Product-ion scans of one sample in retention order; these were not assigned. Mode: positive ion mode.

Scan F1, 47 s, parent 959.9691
{"peak_list": [[231.0816, 214], [247.9326, 119], [261.9848, 101], [279.9104, 113], [312.0466, 139], [414.7957, 180], [426.0462, 139], [498.0016, 153], [512.8540, 113], [517.9719, 104], [605.9863, 113], [643.9982, 133], [675.9977, 104], [754.9799, 113], [814.0544, 122], [853.8774, 133], [957.9883, 999], [959.9814, 892]]}

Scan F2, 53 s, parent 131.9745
{"peak_list": [[75.0264, 53], [113.9640, 229], [131.9732, 999]]}

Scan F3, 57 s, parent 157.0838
{"peak_list": [[116.9741, 110], [125.0015, 146], [129.9769, 26], [139.9632, 134], [157.0820, 999]]}

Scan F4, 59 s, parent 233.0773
{"peak_list": [[115.0725, 94], [148.9507, 30], [155.0710, 180], [168.9471, 51], [203.9870, 116], [205.9761, 143], [209.0059, 73], [214.9720, 162], [215.1442, 226], [217.1050, 151], [217.1469, 145], [218.8909, 113], [233.0805, 999]]}

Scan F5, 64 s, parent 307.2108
{"peak_list": [[137.0111, 67], [155.0162, 116], [167.0896, 47], [171.0118, 257], [172.9984, 50], [197.1167, 90], [219.1410, 94], [223.1165, 197], [229.0953, 48], [239.1119, 138], [241.1199, 65], [244.0227, 46], [254.0116, 63], [267.1345, 54], [271.0805, 50], [300.8499, 51], [305.0661, 46], [307.2097, 999]]}

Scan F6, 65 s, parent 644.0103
{"peak_list": [[97.9527, 40], [242.1016, 97], [255.1374, 77], [268.0393, 132], [296.1075, 50], [323.2167, 94], [338.0238, 75], [369.6552, 40], [371.1168, 40], [395.1824, 40], [444.0356, 79], [463.4554, 40], [515.2412, 46], [579.4783, 61], [604.2556, 70], [627.3548, 48], [633.4951, 70], [644.0068, 999]]}

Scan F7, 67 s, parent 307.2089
{"peak_list": [[131.9727, 62], [153.0077, 101], [163.1019, 68], [171.0145, 239], [172.0102, 87], [174.0190, 73], [188.0677, 76], [193.0843, 66], [205.1098, 56], [221.0894, 68], [223.1161, 127], [239.1198, 53], [249.1806, 63], [260.0231, 54], [261.1375, 62], [273.1638, 57], [305.2177, 95], [307.2106, 999]]}

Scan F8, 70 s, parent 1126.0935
{"peak_list": [[188.0724, 656], [189.0760, 134], [205.0957, 999], [206.1004, 103], [209.0377, 47], [209.1171, 43], [740.4484, 60], [922.0049, 426], [924.0214, 49]]}

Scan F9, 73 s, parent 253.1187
{"peak_list": [[113.0715, 144], [139.0354, 236], [151.9784, 209], [163.0734, 136], [165.0612, 109], [166.0831, 206], [171.9552, 186], [177.0843, 141], [206.9912, 109], [208.0881, 230], [218.0846, 150], [224.9941, 106], [229.9890, 177], [234.1247, 253], [234.9734, 127], [235.0989, 230], [237.2093, 65], [253.1160, 999]]}

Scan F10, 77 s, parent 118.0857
{"peak_list": [[99.0479, 341], [118.0856, 999]]}

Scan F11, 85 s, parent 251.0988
{"peak_list": [[139.8853, 196], [191.1103, 489], [201.0249, 587], [210.9532, 695], [212.9560, 293], [215.0942, 500], [215.1820, 206], [222.0785, 597], [226.9189, 467], [245.9705, 999], [249.1564, 630]]}

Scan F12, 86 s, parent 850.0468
{"peak_list": [[245.9435, 59], [247.0071, 47], [247.9412, 46], [299.9240, 65], [431.9486, 67], [675.9872, 59], [808.0027, 999], [809.0120, 180], [850.0465, 417]]}

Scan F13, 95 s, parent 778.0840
{"peak_list": [[180.9743, 201], [210.0433, 225], [242.9258, 228], [245.0169, 201], [246.9204, 215], [247.0086, 241], [303.8620, 181], [369.0031, 235], [389.9572, 211], [409.9454, 248], [429.9561, 268], [450.9588, 181], [541.9601, 181], [561.9845, 409], [693.9890, 999], [736.0460, 399], [737.0220, 251], [778.0825, 496]]}

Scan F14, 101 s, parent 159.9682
{"peak_list": [[97.9672, 327], [113.9641, 154], [114.9693, 157], [131.9764, 216], [132.9805, 86], [133.0976, 179], [141.0946, 382], [141.9649, 207], [143.0667, 197], [159.9679, 999]]}

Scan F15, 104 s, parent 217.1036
{"peak_list": [[119.0828, 197], [125.0973, 111], [139.1810, 74], [148.0232, 74], [149.0339, 181], [155.0635, 259], [171.0867, 197], [182.0948, 74], [183.0971, 271], [185.0896, 132], [194.9423, 140], [199.1296, 189], [217.0999, 999]]}

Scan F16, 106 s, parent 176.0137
{"peak_list": [[92.9036, 204], [106.9905, 599], [112.9756, 200], [114.9716, 207], [125.0037, 492], [141.0972, 277], [149.0199, 250], [158.0039, 999], [159.0714, 50]]}

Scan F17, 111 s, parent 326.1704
{"peak_list": [[166.0882, 94], [168.0779, 133], [171.0127, 123], [183.1036, 178], [213.0900, 114], [223.1233, 133], [225.1092, 153], [241.0630, 121], [244.9505, 125], [257.0915, 114], [259.0809, 114], [273.9335, 98], [277.0976, 96], [281.1805, 141], [282.1778, 104], [286.2801, 96], [293.1172, 104], [326.1674, 999]]}

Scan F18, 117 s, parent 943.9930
{"peak_list": [[265.1222, 102], [296.1198, 92], [299.0605, 153], [391.9792, 51], [399.1947, 55], [410.9140, 70], [424.0740, 57], [427.1022, 94], [452.1575, 81], [523.9847, 124], [597.1012, 75], [641.3623, 98], [689.1271, 75], [747.0917, 89], [768.1135, 40], [814.9496, 115], [839.3209, 43], [943.9852, 999]]}

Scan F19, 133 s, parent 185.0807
{"peak_list": [[98.9745, 63], [126.0585, 114], [151.0747, 52], [153.0555, 213], [155.1046, 52], [162.0921, 28], [163.1219, 44], [167.1076, 61], [170.0597, 91], [179.9864, 78], [181.1186, 61], [185.0824, 999]]}

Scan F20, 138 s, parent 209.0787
{"peak_list": [[95.0885, 999], [112.1073, 698], [132.8918, 285], [167.0105, 793], [167.9275, 206], [175.0908, 555], [176.1350, 285], [190.1107, 856], [194.0535, 682]]}

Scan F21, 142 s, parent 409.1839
{"peak_list": [[78.0347, 44], [156.0757, 63], [208.1491, 61], [231.1966, 35], [233.1223, 78], [249.0986, 46], [274.1045, 57], [279.0961, 39], [280.1721, 39], [285.1482, 44], [345.0925, 35], [347.1933, 36], [349.1800, 133], [354.1832, 39], [363.2318, 47], [391.2055, 37], [407.1905, 710], [409.1839, 999]]}

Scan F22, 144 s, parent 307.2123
{"peak_list": [[86.0456, 110], [116.0719, 110], [120.0689, 119], [153.0017, 142], [171.0123, 217], [173.0138, 97], [190.0687, 82], [191.0961, 90], [207.1221, 103], [223.1243, 101], [239.1145, 126], [247.1305, 109], [261.1118, 88], [289.1091, 107], [290.1514, 90], [291.1263, 94], [299.0889, 100], [307.2135, 999]]}

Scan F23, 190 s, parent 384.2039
{"peak_list": [[89.0608, 313], [101.0691, 243], [103.0432, 299], [109.0984, 288], [133.0852, 281], [177.1115, 693], [183.0976, 267], [189.1305, 271], [197.1193, 306], [276.1503, 345], [293.1859, 246], [307.1815, 271], [342.2138, 285], [367.2622, 257], [378.2073, 260], [382.1860, 408], [382.2237, 408], [384.1988, 999]]}

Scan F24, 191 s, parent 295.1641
{"peak_list": [[95.0850, 101], [120.0835, 123], [121.0369, 94], [135.1197, 121], [161.1052, 104], [171.0849, 80], [193.1233, 190], [204.1072, 93], [216.1247, 110], [217.1214, 103], [219.1351, 116], [249.1289, 103], [250.1381, 83], [257.1901, 92], [259.1664, 93], [277.1584, 221], [293.1394, 114], [295.1620, 999]]}

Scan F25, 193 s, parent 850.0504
{"peak_list": [[165.9432, 62], [180.0796, 65], [227.9353, 66], [237.1394, 65], [331.1239, 74], [341.1400, 68], [477.2277, 64], [491.1356, 65], [543.9630, 74], [544.9785, 95], [583.9822, 65], [675.9637, 98], [693.9730, 64], [808.0051, 999], [809.0062, 99], [847.4415, 89], [848.4504, 82], [850.0563, 352]]}

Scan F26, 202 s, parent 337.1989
{"peak_list": [[99.0788, 200], [111.0463, 129], [112.0920, 171], [165.0938, 150], [167.0972, 126], [175.0212, 174], [191.1039, 184], [247.0504, 152], [250.1448, 163], [277.1188, 158], [279.1712, 239], [282.0617, 147], [288.1430, 197], [291.1626, 158], [335.1216, 292], [335.1867, 573], [335.2319, 350], [337.1965, 999]]}

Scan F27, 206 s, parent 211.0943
{"peak_list": [[105.0322, 136], [109.8938, 53], [111.0780, 136], [115.0811, 142], [123.0441, 92], [127.1063, 100], [141.0894, 119], [149.0576, 416], [153.0683, 183], [155.0780, 147], [172.9870, 147], [175.1506, 105], [192.1568, 166], [192.9496, 125], [193.1476, 147], [194.1294, 272], [195.0467, 161], [211.0925, 999]]}

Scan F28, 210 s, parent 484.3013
{"peak_list": [[128.1136, 238], [145.0513, 320], [191.1454, 242], [195.1005, 289], [201.1128, 597], [231.0922, 277], [245.1349, 308], [255.1077, 269], [262.1718, 242], [269.1980, 336], [307.1103, 289], [327.1942, 269], [331.2005, 285], [405.1586, 238], [420.2952, 258], [466.2498, 500], [482.2510, 453], [484.2979, 999]]}

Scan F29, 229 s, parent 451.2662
{"peak_list": [[137.0557, 65], [159.0766, 99], [177.0916, 63], [226.0709, 57], [234.1426, 57], [236.0635, 59], [242.1177, 74], [251.1207, 80], [335.1768, 84], [336.1823, 82], [365.2198, 61], [377.1993, 73], [405.2318, 59], [432.1595, 74], [433.2557, 90], [434.3130, 71], [449.2534, 360], [451.2637, 999]]}

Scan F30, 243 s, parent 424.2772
{"peak_list": [[99.0535, 205], [143.1062, 285], [155.0656, 237], [161.0559, 202], [162.0889, 219], [165.1245, 228], [180.1319, 196], [184.0746, 276], [221.0735, 202], [231.1000, 208], [237.0005, 208], [251.0806, 205], [292.0853, 219], [321.0582, 202], [363.1570, 237], [404.3059, 216], [422.2513, 276], [424.2790, 999]]}

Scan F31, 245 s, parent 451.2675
{"peak_list": [[125.0598, 55], [156.0739, 69], [209.0908, 66], [227.1294, 83], [235.0888, 58], [245.1305, 77], [251.1255, 124], [272.0979, 69], [333.2114, 61], [335.1796, 230], [351.2080, 67], [377.1969, 84], [393.2253, 111], [414.2076, 64], [433.2451, 64], [448.2974, 54], [449.2512, 345], [451.2682, 999]]}

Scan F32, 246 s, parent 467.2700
{"peak_list": [[117.0667, 33], [121.0395, 58], [173.0917, 31], [177.1264, 58], [181.1193, 42], [211.1420, 31], [221.1380, 33], [251.1269, 162], [261.1168, 34], [265.1443, 49], [291.1955, 31], [293.1338, 55], [335.2049, 36], [449.2667, 86], [450.2636, 94], [465.2182, 37], [465.2635, 112], [467.2717, 999]]}

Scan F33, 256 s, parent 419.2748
{"peak_list": [[125.0993, 97], [151.0760, 80], [167.0779, 141], [179.1077, 83], [191.0709, 349], [197.0426, 101], [199.0738, 106], [206.1108, 90], [214.1188, 83], [296.2367, 85], [314.0968, 98], [361.1991, 105], [365.2300, 87], [369.1453, 87], [400.2408, 93], [401.2318, 100], [417.2256, 142], [419.2766, 999]]}

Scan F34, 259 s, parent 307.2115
{"peak_list": [[89.0592, 335], [124.1054, 404], [125.0964, 358], [133.0972, 375], [137.0082, 618], [171.0148, 999], [178.0350, 364], [178.9449, 300], [224.1093, 387], [229.1582, 300], [239.1106, 797], [271.1982, 306], [273.1798, 421], [277.0778, 375], [289.0838, 404], [289.2749, 300], [291.1172, 346], [305.1838, 433]]}

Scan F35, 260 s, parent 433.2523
{"peak_list": [[125.0593, 121], [157.1040, 91], [167.1064, 116], [177.0553, 90], [193.0839, 93], [194.0891, 124], [194.1049, 115], [227.1335, 90], [245.1408, 121], [248.1358, 98], [297.1733, 86], [331.2795, 123], [385.2412, 91], [417.2216, 97], [417.2556, 177], [431.1944, 135], [431.2445, 160], [433.2565, 999]]}

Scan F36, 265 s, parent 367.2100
{"peak_list": [[93.0692, 185], [99.0771, 198], [117.0916, 193], [121.0972, 195], [125.1001, 177], [165.1271, 182], [183.0989, 262], [188.1562, 238], [205.1218, 195], [211.2091, 238], [223.1371, 252], [303.2016, 190], [348.0910, 206], [351.2592, 214], [365.1402, 346], [365.1920, 509], [365.2401, 327], [367.2133, 999]]}

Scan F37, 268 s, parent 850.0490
{"peak_list": [[192.0435, 76], [205.1223, 81], [237.1563, 54], [245.0392, 58], [263.0719, 57], [269.1846, 56], [299.9174, 61], [312.1481, 54], [330.1867, 56], [346.2341, 55], [397.0915, 55], [523.2710, 55], [675.9772, 163], [689.3266, 114], [808.0025, 999], [808.9824, 75], [831.4624, 63], [850.0507, 301]]}

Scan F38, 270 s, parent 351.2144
{"peak_list": [[132.1047, 61], [133.1047, 89], [137.0936, 68], [205.1230, 65], [209.0858, 75], [220.1048, 94], [221.1447, 73], [236.2103, 80], [237.1754, 69], [248.2140, 80], [261.1296, 72], [279.0230, 75], [307.2015, 104], [333.1919, 63], [335.1806, 122], [349.1943, 321], [349.2828, 83], [351.2127, 999]]}

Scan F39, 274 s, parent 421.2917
{"peak_list": [[110.0739, 32], [139.0510, 29], [156.0774, 24], [163.1371, 34], [213.0688, 28], [229.1631, 26], [241.0373, 29], [243.1551, 40], [250.1811, 26], [261.1836, 31], [307.2289, 24], [319.1524, 29], [402.2808, 25], [403.2777, 62], [404.2527, 36], [419.1863, 54], [419.2491, 95], [421.2928, 999]]}

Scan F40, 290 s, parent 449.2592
{"peak_list": [[91.0549, 99], [121.0372, 213], [157.1003, 97], [163.0723, 96], [176.1093, 105], [177.1317, 91], [209.1165, 101], [235.1379, 171], [248.0477, 101], [250.1070, 99], [289.1555, 90], [315.1523, 88], [412.2931, 95], [430.3314, 85], [431.2545, 244], [447.2135, 154], [447.2802, 176], [449.2613, 999]]}

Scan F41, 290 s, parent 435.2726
{"peak_list": [[125.0950, 90], [181.0763, 73], [181.1232, 60], [199.0624, 58], [201.1076, 62], [223.1291, 60], [231.1389, 134], [247.0139, 59], [264.1651, 59], [265.1421, 73], [279.2276, 69], [294.2163, 61], [370.2013, 70], [387.2013, 69], [390.2633, 80], [420.2816, 59], [433.2561, 489], [435.2703, 999]]}

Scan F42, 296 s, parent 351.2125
{"peak_list": [[112.0409, 81], [127.0718, 43], [134.1069, 43], [157.0869, 60], [163.0951, 68], [171.1351, 133], [172.1406, 51], [173.1359, 54], [176.1121, 56], [194.0056, 44], [196.9795, 64], [207.2105, 72], [315.1700, 47], [326.0932, 43], [330.1380, 63], [345.8223, 69], [349.2118, 84], [351.2125, 999]]}

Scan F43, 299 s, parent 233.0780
{"peak_list": [[146.9907, 24], [180.9921, 25], [187.1310, 154], [191.1752, 100], [193.0184, 46], [197.0436, 70], [217.1455, 134], [233.0785, 999]]}

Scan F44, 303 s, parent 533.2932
{"peak_list": [[121.0374, 56], [139.0717, 66], [189.0186, 68], [225.1503, 54], [232.1776, 66], [249.1402, 78], [265.1428, 59], [313.0665, 67], [374.1995, 57], [389.2419, 62], [409.3210, 74], [475.2817, 81], [477.2940, 58], [514.3041, 62], [531.1660, 57], [531.2959, 88], [531.3593, 210], [533.3001, 999]]}

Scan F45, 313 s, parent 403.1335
{"peak_list": [[113.9629, 532], [116.9613, 195], [131.9746, 438], [161.0101, 221], [185.0649, 236], [193.9278, 356], [211.9303, 224], [229.9400, 999], [259.1371, 209], [277.1509, 320], [300.1568, 250], [301.8662, 236], [364.1488, 342], [373.1041, 202], [375.1141, 284], [377.1115, 274], [398.1297, 958], [399.1294, 279]]}

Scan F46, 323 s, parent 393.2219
{"peak_list": [[139.0731, 304], [177.1653, 350], [183.0665, 327], [188.1554, 304], [192.1203, 322], [197.1299, 359], [209.1554, 281], [211.0923, 318], [215.1756, 368], [301.2152, 322], [305.2206, 359], [313.2727, 400], [335.2201, 386], [355.1264, 295], [373.2393, 463], [391.1945, 304], [391.2456, 595], [393.2238, 999]]}

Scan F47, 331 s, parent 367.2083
{"peak_list": [[107.0853, 332], [156.0605, 208], [163.1156, 144], [178.1248, 165], [189.1286, 144], [209.1569, 144], [237.1474, 153], [265.0839, 153], [285.1504, 165], [289.2163, 196], [305.2392, 150], [315.1573, 185], [326.0300, 162], [349.2491, 251], [351.1884, 182], [365.1316, 407], [365.2332, 603], [367.2093, 999]]}

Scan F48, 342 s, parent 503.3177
{"peak_list": [[124.0910, 101], [133.0895, 102], [139.1135, 102], [150.1339, 99], [155.0734, 115], [165.0846, 142], [169.1298, 93], [194.1160, 102], [201.1654, 173], [215.1400, 139], [218.1994, 102], [228.1370, 110], [397.3571, 143], [451.3282, 154], [484.3836, 115], [501.2713, 199], [501.3267, 187], [503.3226, 999]]}

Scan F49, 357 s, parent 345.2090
{"peak_list": [[106.0508, 360], [124.1206, 144], [127.1079, 166], [130.0672, 164], [135.1100, 164], [163.0758, 223], [164.1185, 201], [169.0126, 161], [195.1083, 159], [219.1382, 171], [229.1559, 186], [269.1019, 136], [291.1205, 136], [301.1070, 159], [309.1808, 154], [327.2002, 771], [328.2020, 283], [345.2104, 999]]}

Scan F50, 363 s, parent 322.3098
{"peak_list": [[107.0851, 197], [111.0827, 106], [135.1193, 191], [171.0631, 118], [177.1205, 219], [196.1186, 125], [208.1072, 176], [235.1625, 134], [237.1045, 100], [275.2009, 216], [276.1928, 115], [279.1582, 146], [279.2252, 140], [283.2206, 164], [291.1973, 604], [299.9086, 109], [304.1671, 103], [322.3109, 999]]}

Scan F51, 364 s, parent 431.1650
{"peak_list": [[93.0730, 201], [113.9620, 180], [129.9821, 189], [162.1020, 150], [167.0139, 192], [229.9409, 404], [259.1988, 169], [269.1503, 306], [285.1538, 331], [287.1682, 678], [305.1700, 203], [323.1798, 157], [328.2002, 285], [367.1229, 278], [398.3419, 182], [403.1406, 999], [408.1522, 611], [426.1574, 431]]}

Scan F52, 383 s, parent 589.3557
{"peak_list": [[244.1272, 36], [257.1534, 40], [261.1781, 39], [267.1556, 42], [274.1272, 38], [275.1088, 41], [289.1805, 35], [291.1167, 45], [295.1175, 33], [295.2185, 49], [297.2135, 53], [363.1598, 42], [408.1930, 41], [531.3490, 129], [532.3431, 48], [569.3744, 73], [587.3602, 90], [589.3537, 999]]}

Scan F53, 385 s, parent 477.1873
{"peak_list": [[121.0986, 102], [395.1321, 107], [399.3119, 214], [409.1118, 116], [431.1483, 95], [433.1986, 82], [449.1629, 343], [450.1655, 128], [454.1705, 549], [455.1743, 193], [456.1944, 144], [461.3351, 101], [472.1800, 999], [473.1756, 333], [474.1844, 112], [474.3474, 223], [475.3070, 163], [475.3419, 193]]}

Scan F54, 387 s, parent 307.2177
{"peak_list": [[81.0709, 623], [111.1099, 432], [113.9626, 368], [119.0828, 480], [121.0051, 328], [123.0113, 391], [137.0162, 344], [155.0170, 344], [159.1146, 320], [171.0135, 999], [201.0131, 376], [205.1097, 767], [221.0244, 687], [225.1058, 543], [240.1103, 671], [276.0652, 447], [291.1900, 495], [305.1508, 335]]}

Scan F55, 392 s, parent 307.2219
{"peak_list": [[93.0648, 77], [95.0487, 90], [121.0618, 84], [161.1029, 82], [163.1433, 82], [171.0100, 155], [171.1188, 101], [187.0750, 83], [187.1130, 115], [237.1482, 136], [239.1115, 136], [262.0085, 83], [271.2372, 80], [275.2005, 93], [283.1407, 79], [285.1198, 77], [289.2178, 77], [307.2173, 999]]}

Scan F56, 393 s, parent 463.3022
{"peak_list": [[111.1192, 69], [133.0854, 71], [140.1518, 77], [161.1308, 65], [194.1010, 89], [216.1030, 63], [220.1136, 62], [221.1363, 63], [305.1713, 61], [318.0511, 69], [336.1856, 60], [337.1572, 110], [397.1719, 96], [418.1720, 72], [420.1689, 98], [426.2926, 75], [461.2957, 94], [463.2964, 999]]}

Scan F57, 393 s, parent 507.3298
{"peak_list": [[162.1217, 146], [201.1672, 144], [229.1969, 163], [248.1347, 158], [281.1287, 177], [283.1678, 137], [285.1809, 146], [291.1943, 128], [299.1278, 191], [300.1364, 295], [317.2249, 160], [328.2125, 140], [367.2886, 132], [377.2065, 133], [399.2675, 135], [490.3491, 135], [504.3476, 169], [507.3264, 999]]}

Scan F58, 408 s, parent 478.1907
{"peak_list": [[125.0936, 82], [153.1336, 63], [165.0889, 76], [217.0540, 66], [285.1457, 72], [331.1927, 164], [353.1886, 63], [357.2098, 175], [359.2274, 65], [373.2148, 83], [375.2165, 999], [376.2216, 196], [437.1601, 335], [438.1693, 79], [455.1750, 410], [456.1708, 196], [457.1752, 130], [475.3128, 70]]}

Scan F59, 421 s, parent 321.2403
{"peak_list": [[101.0589, 117], [107.0911, 100], [111.0770, 78], [149.1348, 121], [163.1071, 88], [163.1497, 97], [176.1191, 90], [177.1289, 74], [190.9586, 74], [209.1475, 78], [211.1390, 79], [219.2040, 85], [237.1754, 98], [255.0673, 95], [260.2529, 75], [319.1500, 182], [319.2234, 576], [321.2376, 999]]}

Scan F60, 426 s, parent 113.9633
{"peak_list": [[100.9402, 108], [113.9629, 999]]}

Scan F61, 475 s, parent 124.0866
{"peak_list": [[123.0692, 27], [123.9644, 193], [124.0871, 999], [124.1752, 11]]}

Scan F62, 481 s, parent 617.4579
{"peak_list": [[121.0999, 20], [127.1116, 18], [132.1021, 17], [175.1198, 26], [179.1449, 21], [237.1254, 25], [253.1493, 19], [253.2829, 19], [279.1929, 17], [280.2518, 19], [293.1354, 28], [430.2666, 17], [454.3822, 18], [501.4967, 17], [614.3815, 23], [614.4990, 27], [615.4272, 67], [617.4589, 999]]}

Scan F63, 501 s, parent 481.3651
{"peak_list": [[105.0361, 69], [127.0372, 48], [161.0933, 46], [193.1245, 60], [224.1350, 56], [226.2492, 45], [241.0635, 48], [279.1507, 42], [360.3419, 44], [383.2640, 52], [393.2683, 56], [419.3777, 44], [433.1644, 45], [462.4138, 74], [463.3973, 43], [479.3452, 185], [479.3910, 103], [481.3649, 999]]}

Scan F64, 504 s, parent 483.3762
{"peak_list": [[105.0700, 33], [136.0469, 46], [141.0488, 44], [195.1339, 46], [253.1002, 45], [278.1787, 44], [279.2380, 45], [285.0770, 32], [315.1566, 42], [328.2326, 48], [348.2430, 34], [353.2809, 45], [409.2418, 69], [457.3628, 50], [481.2479, 41], [481.2955, 114], [481.3698, 254], [483.3793, 999]]}

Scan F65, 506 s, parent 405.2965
{"peak_list": [[123.1160, 185], [140.1124, 326], [147.1160, 195], [189.1686, 212], [213.1682, 178], [253.1791, 168], [267.0356, 131], [302.1812, 168], [333.1740, 252], [341.2015, 121], [348.1410, 192], [385.3715, 148], [387.2390, 121], [402.7539, 141], [403.1943, 222], [403.3150, 272], [403.3769, 266], [405.3006, 999]]}

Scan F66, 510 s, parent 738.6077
{"peak_list": [[115.0736, 214], [145.1225, 999], [175.1349, 200], [176.1185, 203], [183.1351, 222], [205.2014, 200], [227.1677, 192], [263.1637, 300], [265.1395, 501], [266.1406, 195], [267.1346, 290], [267.1595, 300], [309.1106, 211], [361.2994, 246], [434.3583, 257], [661.5041, 200], [735.5052, 463], [736.5093, 314]]}

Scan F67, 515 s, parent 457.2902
{"peak_list": [[101.0585, 145], [124.0479, 132], [163.1125, 110], [163.1499, 103], [165.0621, 101], [177.1660, 137], [184.0744, 99], [193.1606, 159], [213.0824, 149], [267.1518, 92], [269.1385, 97], [271.1436, 115], [336.3277, 89], [351.2985, 101], [413.2740, 92], [437.3473, 99], [455.1915, 89], [457.2928, 999]]}

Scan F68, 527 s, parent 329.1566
{"peak_list": [[109.0632, 142], [123.0401, 118], [137.0621, 170], [154.0602, 137], [162.1009, 137], [173.0112, 110], [174.9884, 122], [199.0841, 77], [227.1213, 156], [254.1328, 94], [255.1111, 79], [264.9780, 127], [269.1895, 106], [294.2034, 170], [307.2148, 428], [327.1245, 130], [327.1577, 219], [329.1558, 999]]}

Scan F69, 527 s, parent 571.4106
{"peak_list": [[81.0309, 138], [101.0962, 211], [111.0457, 59], [115.1123, 626], [117.0913, 203], [173.1518, 999], [175.1330, 322], [185.1341, 110], [231.1981, 173], [233.1764, 100], [290.2388, 63], [296.2036, 100], [317.1749, 245], [387.2550, 124], [429.2732, 71], [445.3079, 63], [485.3365, 70], [569.4411, 67]]}

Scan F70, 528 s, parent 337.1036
{"peak_list": [[97.0992, 68], [156.1714, 75], [157.0695, 85], [170.1563, 68], [171.1401, 60], [181.0755, 73], [195.0951, 82], [223.0935, 60], [240.2242, 70], [252.2178, 71], [268.0744, 99], [277.1483, 54], [277.1776, 96], [321.3143, 112], [335.1424, 62], [335.1919, 161], [335.2324, 83], [337.1078, 999]]}

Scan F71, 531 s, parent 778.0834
{"peak_list": [[101.0587, 129], [117.0924, 101], [187.1551, 80], [233.1738, 75], [287.9442, 102], [291.2105, 91], [317.9357, 122], [447.2928, 136], [487.3047, 80], [506.3278, 78], [561.9678, 126], [621.4158, 82], [693.9912, 999], [694.9955, 77], [736.0430, 333], [775.5743, 84], [776.5237, 78], [778.0761, 206]]}

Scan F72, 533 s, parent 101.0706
{"peak_list": [[82.9365, 104], [101.0703, 999]]}

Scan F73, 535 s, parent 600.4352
{"peak_list": [[81.0297, 85], [101.0948, 67], [115.1107, 495], [117.0903, 368], [173.1540, 999], [174.1561, 128], [175.1331, 302], [185.1325, 126], [214.1560, 168], [231.1954, 297], [233.1748, 176], [243.1747, 153], [249.2057, 70], [289.2383, 85], [291.2181, 68], [369.2643, 64], [371.2433, 78], [429.2868, 77]]}

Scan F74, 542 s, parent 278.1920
{"peak_list": [[81.0291, 262], [124.0506, 100], [129.0666, 290], [138.0576, 402], [177.1386, 312], [183.1059, 123], [189.1635, 296], [203.0863, 357], [204.0952, 268], [218.1071, 296], [219.1373, 229], [221.1153, 290], [232.1077, 340], [233.1288, 999], [234.1309, 340], [238.1147, 218], [259.2198, 480], [261.1514, 184]]}

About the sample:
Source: Homo sapiens
MS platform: maXis
Preparation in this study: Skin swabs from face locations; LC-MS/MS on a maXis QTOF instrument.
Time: end of washout, week 4
Treatment: no cleanser (washout, water only)
Material: facial skin swab
Dataset: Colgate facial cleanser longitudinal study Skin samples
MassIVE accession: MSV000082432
